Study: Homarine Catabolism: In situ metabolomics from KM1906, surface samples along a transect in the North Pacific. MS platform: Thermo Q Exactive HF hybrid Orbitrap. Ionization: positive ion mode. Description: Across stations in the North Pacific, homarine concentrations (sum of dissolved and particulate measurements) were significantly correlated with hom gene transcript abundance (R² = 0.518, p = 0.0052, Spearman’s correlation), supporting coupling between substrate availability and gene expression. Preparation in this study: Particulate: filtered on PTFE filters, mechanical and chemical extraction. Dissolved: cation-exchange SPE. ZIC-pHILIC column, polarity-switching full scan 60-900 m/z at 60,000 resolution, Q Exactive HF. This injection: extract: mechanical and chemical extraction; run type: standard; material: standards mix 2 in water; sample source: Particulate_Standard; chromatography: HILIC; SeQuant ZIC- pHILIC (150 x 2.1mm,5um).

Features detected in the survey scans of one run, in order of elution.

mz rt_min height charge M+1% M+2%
103.087 5.63 3.3e4 - - -
80.050 5.64 1.4e5 - - -
131.090 5.64 3.2e4 - - -
184.119 5.66 7.2e4 - - -
150.066 5.66 4.8e4 - - -
103.059 5.67 1.3e5 - - -
95.050 5.67 6.3e4 - - -
91.042 5.67 5.2e4 - - -
469.939 5.67 4.6e4 - - -
340.349 5.67 4.6e4 - - -
396.917 5.67 4.6e4 - - -
114.055 5.67 4.2e4 - - -
152.057 5.67 4.0e4 - - -
125.962 5.67 3.6e4 - - -
126.434 5.69 6.6e4 - - -
144.138 5.69 4.4e4 - - -
313.176 5.69 3.1e4 - - -
188.128 5.69 2.8e4 - - -
94.066 5.70 1.1e5 - - -
223.039 5.70 6.1e4 - - -
316.285 5.70 3.6e4 - - -
338.117 5.70 3.5e4 - - -
252.122 5.72 1.7e5 - - -
313.144 5.72 1.4e5 - - -
421.105 5.72 1.2e5 - - -
167.093 5.72 8.1e4 - - -
227.280 5.72 5.4e4 - - -
73.077 5.72 5.3e4 - - -
82.538 5.72 4.9e4 - - -
438.380 5.72 4.7e4 - - -
106.053 5.72 4.5e4 - - -
124.044 5.72 3.8e4 - - -
100.040 5.72 3.0e4 - - -
84.081 5.72 2.9e4 - - -
434.100 5.73 4.8e4 - - -
233.112 5.73 3.7e4 - - -
377.050 5.73 3.3e4 - - -
173.129 5.73 3.1e4 - - -
279.159 5.75 8.5e4 - - -
246.243 5.75 3.7e4 - - -
193.134 5.75 3.2e4 - - -
384.359 5.76 5.5e4 - - -
184.108 5.76 3.3e4 - - -
218.212 5.76 3.1e4 - - -
369.078 5.78 6.5e4 - - -
256.166 5.78 3.7e4 - - -
128.107 5.78 2.9e4 - - -
366.176 5.79 1.0e5 - - -
125.700 5.79 7.7e4 - - -
126.141 5.79 7.3e4 - - -
128.067 5.79 5.9e4 - - -
126.171 5.79 3.8e4 - - -
284.295 5.79 3.4e4 - - -
198.128 5.79 3.1e4 - - -
473.958 5.79 2.9e4 - - -
101.060 5.79 2.7e4 - - -
141.114 5.81 8.8e4 - - -
420.333 5.81 3.4e4 - - -
681.484 5.81 2.8e4 - - -
190.050 5.82 6.4e4 - - -
245.194 5.82 3.9e4 - - -
82.053 5.82 3.5e4 - - -
261.243 5.82 3.5e4 - - -
293.059 5.82 3.2e4 - - -
398.994 5.82 3.0e4 - - -
288.290 5.84 5.1e4 - - -
425.267 5.84 4.1e4 - - -
104.107 5.84 3.3e4 - - -
267.059 5.84 2.9e4 - - -
221.059 5.85 2.9e4 - - -
96.081 5.88 1.8e5 - - -
469.939 5.90 3.9e4 - - -
455.119 5.90 3.3e4 - - -
113.035 5.91 9.1e4 - - -
708.512 5.91 4.0e4 - - -
419.178 5.91 3.7e4 - - -
368.098 5.93 3.7e4 - - -
268.129 5.93 3.6e4 - - -
125.991 5.93 2.7e4 - - -
144.138 5.94 4.2e4 - - -
60.058 5.94 4.2e4 - - -
126.141 5.96 4.5e4 - - -
203.184 5.96 3.2e4 - - -
187.126 5.96 3.1e4 - - -
384.403 5.97 3.5e4 - - -
324.217 5.97 2.9e4 - - -
118.123 5.99 7.0e4 - - -
302.065 5.99 5.4e4 - - -
264.160 5.99 2.9e4 - - -
138.043 6.00 1.6e5 - - -
108.081 6.00 3.7e4 - - -
88.051 6.02 2.9e4 - - -
289.249 6.03 6.4e4 - - -
227.277 6.03 2.8e4 - - -
438.379 6.05 3.4e4 - - -
284.295 6.05 3.4e4 - - -
286.213 6.05 3.0e4 - - -
155.118 6.05 2.9e4 - - -
314.147 6.08 3.3e4 - - -
536.166 6.09 3.2e4 - - -
193.159 6.09 3.0e4 - - -
175.002 6.09 2.9e4 - - -
327.079 6.09 2.8e4 - - -
262.105 6.11 1.6e5 - - -
208.170 6.11 3.5e4 - - -
144.077 6.12 3.0e4 - - -
240.142 6.14 9.7e4 - - -
142.052 6.14 3.1e4 - - -
259.148 6.15 1.2e5 - - -
94.547 6.15 5.1e4 - - -
171.138 6.15 4.4e4 - - -
366.373 6.15 3.2e4 - - -
211.097 6.15 2.9e4 - - -
111.056 6.17 5.6e4 - - -
107.061 6.17 5.5e4 - - -
216.095 6.17 4.5e4 - - -
97.051 6.17 3.9e4 - - -
85.077 6.17 3.4e4 - - -
193.134 6.17 3.2e4 - - -
93.045 6.17 2.9e4 - - -
96.056 6.18 7.4e4 - - -
120.056 6.18 6.3e4 - - -
115.095 6.18 5.5e4 - - -
273.254 6.18 4.4e4 - - -
170.027 6.18 4.3e4 - - -
156.991 6.18 3.9e4 - - -
158.118 6.18 3.7e4 - - -
202.144 6.18 3.7e4 - - -
159.022 6.18 3.6e4 - - -
127.087 6.18 3.4e4 - - -
148.112 6.18 3.2e4 - - -
144.081 6.18 3.2e4 - - -
352.197 6.20 6.6e4 - - -
135.102 6.20 3.7e4 - - -
464.374 6.20 3.7e4 - - -
318.155 6.20 3.2e4 - - -
112.087 6.20 2.9e4 - - -
123.056 6.21 1.5e5 - - -
97.065 6.21 2.9e4 - - -
99.056 6.23 6.0e4 - - -
261.110 6.23 3.8e4 - - -
140.107 6.23 3.2e4 - - -
340.394 6.23 3.2e4 - - -
184.108 6.23 3.1e4 - - -
332.186 6.26 4.8e4 - - -
116.071 6.26 4.0e4 - - -
205.086 6.26 3.4e4 - - -
256.166 6.26 3.3e4 - - -
243.207 6.26 3.3e4 - - -
100.040 6.26 3.1e4 - - -
467.102 6.26 2.9e4 - - -
580.041 6.27 1.0e5 - - -
371.087 6.27 5.7e4 - - -
230.175 6.27 3.9e4 - - -
109.076 6.27 3.1e4 - - -
186.185 6.27 3.0e4 - - -
222.149 6.27 2.8e4 - - -
94.546 6.29 7.3e4 - - -
659.113 6.29 4.1e4 - - -
172.153 6.29 3.1e4 - - -
125.082 6.29 3.1e4 - - -
302.306 6.29 3.1e4 - - -
625.099 6.30 7.3e4 - - -
183.101 6.30 5.1e4 - - -
95.050 6.30 5.0e4 - - -
139.046 6.30 4.6e4 - - -
101.071 6.30 3.9e4 - - -
110.072 6.30 3.7e4 - - -
107.086 6.30 3.1e4 - - -
78.035 6.30 2.9e4 - - -
125.108 6.32 5.6e4 - - -
89.060 6.32 3.9e4 - - -
318.112 6.32 3.5e4 - - -
104.037 6.32 3.0e4 - - -
170.154 6.32 3.0e4 - - -
64.017 6.32 2.8e4 - - -
119.036 6.33 1.3e5 - - -
369.135 6.33 8.6e4 - - -
227.183 6.33 5.2e4 - - -
474.381 6.33 4.0e4 - - -
297.041 6.33 3.6e4 - - -
73.533 6.33 3.4e4 - - -
191.164 6.33 3.3e4 - - -
227.201 6.33 2.9e4 - - -
211.169 6.33 2.8e4 - - -
541.148 6.35 6.0e4 - - -
195.088 6.35 5.7e4 - - -
212.165 6.35 4.4e4 - - -
478.041 6.35 4.4e4 - - -
136.630 6.35 4.3e4 - - -
125.096 6.35 2.8e4 - - -
154.086 6.35 2.8e4 - - -
178.072 6.36 1.2e5 - - -
210.135 6.36 1.2e5 - - -
231.029 6.36 8.3e4 - - -
241.112 6.36 3.4e4 - - -
590.064 6.36 3.2e4 - - -
369.429 6.36 3.1e4 - - -
354.337 6.36 3.0e4 - - -
229.073 6.36 2.9e4 - - -
466.099 6.38 1.5e5 - - -
91.030 6.38 1.5e5 - - -
408.037 6.38 9.9e4 - - -
191.111 6.38 5.5e4 - - -
342.107 6.38 4.1e4 - - -
344.299 6.38 2.8e4 - - -
137.130 6.39 4.4e4 - - -
332.065 6.41 8.2e4 - - -
94.546 6.41 6.1e4 - - -
387.027 6.41 4.1e4 - - -
139.053 6.41 3.7e4 - - -
313.176 6.41 3.4e4 - - -
106.066 6.41 2.9e4 - - -
136.927 6.41 2.8e4 - - -
183.107 6.42 1.7e5 - - -
137.164 6.42 3.2e4 - - -
122.547 6.42 3.1e4 - - -
95.019 6.42 2.8e4 - - -
315.301 6.44 5.9e4 - - -
80.050 6.45 1.1e5 - - -
137.463 6.45 4.2e4 - - -
147.055 6.45 3.4e4 - - -
198.099 6.47 1.8e5 - - -
273.084 6.47 1.5e5 - - -
170.970 6.47 9.9e4 - - -
493.328 6.47 3.1e4 - - -
160.031 6.48 4.3e4 - - -
139.053 6.48 3.7e4 - - -
142.052 6.48 3.1e4 - - -
125.043 6.50 8.3e4 - - -
360.016 6.50 4.2e4 - - -
110.035 6.51 1.2e5 - - -
139.050 6.51 1.1e5 - - -
89.108 6.51 4.2e4 - - -
663.454 6.51 3.6e4 - - -
209.154 6.53 3.1e4 - - -
94.546 6.54 8.7e4 - - -
295.066 6.54 8.5e4 - - -
357.099 6.54 4.4e4 - - -
200.054 6.54 4.0e4 - - -
121.065 6.54 3.0e4 - - -
195.099 6.54 2.8e4 - - -
198.185 6.56 5.2e4 - - -
330.264 6.56 2.9e4 - - -
249.135 6.57 2.9e4 - - -
175.002 6.59 4.0e4 - - -
225.055 6.59 3.0e4 - - -
103.051 6.61 3.4e4 - - -
66.035 6.61 3.3e4 - - -
368.425 6.64 9.2e4 - - -
384.403 6.64 3.2e4 - - -
263.111 6.65 1.9e5 1 14 -
452.139 6.67 8.3e4 - - -
87.045 6.68 1.1e5 - - -
170.118 6.68 4.6e4 - - -
147.081 6.68 4.6e4 - - -
145.069 6.68 3.0e4 - - -
111.039 6.70 4.6e4 - - -
83.050 6.70 3.5e4 - - -
65.027 6.70 2.8e4 - - -
261.121 6.71 5.1e4 - - -
254.087 6.71 3.9e4 - - -
241.004 6.71 3.8e4 - - -
95.050 6.73 5.1e4 - - -
270.082 6.73 4.8e4 - - -
294.952 6.73 4.4e4 - - -
213.090 6.73 3.6e4 - - -
355.171 6.73 3.4e4 - - -
262.144 6.73 3.4e4 - - -
225.207 6.74 1.7e5 1 20 -
325.114 6.74 8.6e4 - - -
272.098 6.74 7.0e4 - - -
184.028 6.74 5.3e4 - - -
126.998 6.74 3.5e4 - - -
178.123 6.74 3.4e4 - - -
157.170 6.74 2.8e4 - - -
248.089 6.75 8.6e4 - - -
211.097 6.75 2.9e4 - - -
367.208 6.77 6.5e4 - - -
382.130 6.77 6.0e4 - - -
103.087 6.77 4.4e4 - - -
185.173 6.77 4.0e4 - - -
313.090 6.79 1.3e5 - - -
231.072 6.79 8.5e4 - - -
170.048 6.79 4.9e4 - - -
129.102 6.79 3.5e4 - - -
127.445 6.80 7.6e4 - - -
411.989 6.80 4.9e4 - - -
397.182 6.82 1.4e5 - - -
341.159 6.82 7.8e4 - - -
294.206 6.82 5.6e4 - - -
90.092 6.82 5.0e4 - - -
103.051 6.82 4.5e4 - - -
211.075 6.83 8.9e4 - - -
329.280 6.83 7.4e4 - - -
95.050 6.83 6.5e4 - - -
203.139 6.83 6.4e4 - - -
242.223 6.83 4.9e4 - - -
73.077 6.83 4.6e4 - - -
130.050 6.83 3.1e4 - - -
330.264 6.83 3.1e4 - - -
186.061 6.84 9.0e4 - - -
236.113 6.84 4.2e4 - - -
141.113 6.86 1.1e5 - - -
332.075 6.86 7.6e4 - - -
343.154 6.86 6.7e4 - - -
360.181 6.86 6.5e4 - - -
392.288 6.86 6.1e4 - - -
398.092 6.86 5.1e4 - - -
227.175 6.86 4.9e4 - - -
86.097 6.86 4.7e4 - - -
127.178 6.86 4.3e4 - - -
609.212 6.87 1.4e5 - - -
365.205 6.87 8.5e4 - - -
144.102 6.87 5.9e4 - - -
271.275 6.87 5.8e4 - - -
110.047 6.87 4.2e4 - - -
172.097 6.89 3.9e4 - - -
336.165 6.90 1.3e5 - - -
94.546 6.90 1.2e5 - - -
450.143 6.90 1.0e5 - - -
338.161 6.90 9.3e4 - - -
127.445 6.90 8.6e4 - - -
278.113 6.90 8.6e4 - - -
504.120 6.90 7.8e4 - - -
122.097 6.90 7.1e4 - - -
488.097 6.92 1.2e5 - - -
126.702 6.92 9.3e4 - - -
73.533 6.92 7.2e4 - - -
308.134 6.95 1.4e5 - - -
378.057 6.95 9.9e4 - - -
129.073 6.95 6.8e4 - - -
251.985 6.95 5.3e4 - - -
217.089 6.95 4.2e4 - - -
190.050 6.95 4.1e4 - - -
128.079 6.96 1.3e5 - - -
239.113 6.96 6.2e4 - - -
127.148 6.96 6.0e4 - - -
355.171 6.96 4.9e4 - - -
168.099 6.98 1.2e5 - - -
125.091 6.98 7.7e4 - - -
340.180 6.98 6.9e4 - - -
610.215 6.98 4.7e4 - - -
427.144 6.99 9.5e4 - - -
398.092 6.99 5.5e4 - - -
68.025 6.99 5.0e4 - - -
106.029 6.99 4.8e4 - - -
111.963 6.99 4.5e4 - - -
123.946 6.99 4.5e4 - - -
227.274 7.01 1.0e5 - - -
126.055 7.01 7.8e4 - - -
139.058 7.01 5.2e4 - - -
150.027 7.01 4.6e4 - - -
431.385 7.01 4.3e4 - - -
680.480 7.01 3.6e4 - - -
224.091 7.02 1.7e5 - - -
105.045 7.02 9.5e4 - - -
136.051 7.02 7.3e4 - - -
288.290 7.02 3.3e4 - - -
449.385 7.05 7.4e4 - - -
125.043 7.07 1.2e5 - - -
352.172 7.07 1.0e5 - - -
168.066 7.07 9.3e4 - - -
112.359 7.07 8.7e4 - - -
111.744 7.07 8.2e4 - - -
391.961 7.10 7.9e4 - - -
216.073 7.10 6.9e4 - - -
114.051 7.10 5.3e4 - - -
289.249 7.10 4.7e4 - - -
78.034 7.10 4.1e4 - - -
123.056 7.11 1.5e5 - - -
153.077 7.11 1.2e5 - - -
227.270 7.11 9.9e4 - - -
135.067 7.11 9.0e4 - - -
107.061 7.11 8.6e4 - - -
98.061 7.11 6.1e4 - - -
67.042 7.11 4.9e4 - - -
98.097 7.11 4.4e4 - - -
69.045 7.13 1.8e5 - - -
70.066 7.13 1.5e5 - - -
159.022 7.13 7.8e4 - - -
97.077 7.13 6.9e4 - - -
86.097 7.13 4.0e4 - - -
111.989 7.13 3.0e4 - - -
259.148 7.14 1.2e5 - - -
82.538 7.14 9.4e4 - - -
115.095 7.14 5.5e4 - - -
144.139 7.14 5.1e4 - - -
98.985 7.14 4.6e4 - - -
122.097 7.14 4.5e4 - - -
338.083 7.14 4.4e4 - - -
170.118 7.14 3.9e4 - - -
141.113 7.16 1.5e5 - - -
98.072 7.16 8.8e4 - - -
407.089 7.16 8.0e4 - - -
114.057 7.16 6.7e4 - - -
112.113 7.16 5.1e4 - - -
116.071 7.16 4.6e4 - - -
105.034 7.16 4.0e4 - - -
107.086 7.16 3.7e4 - - -
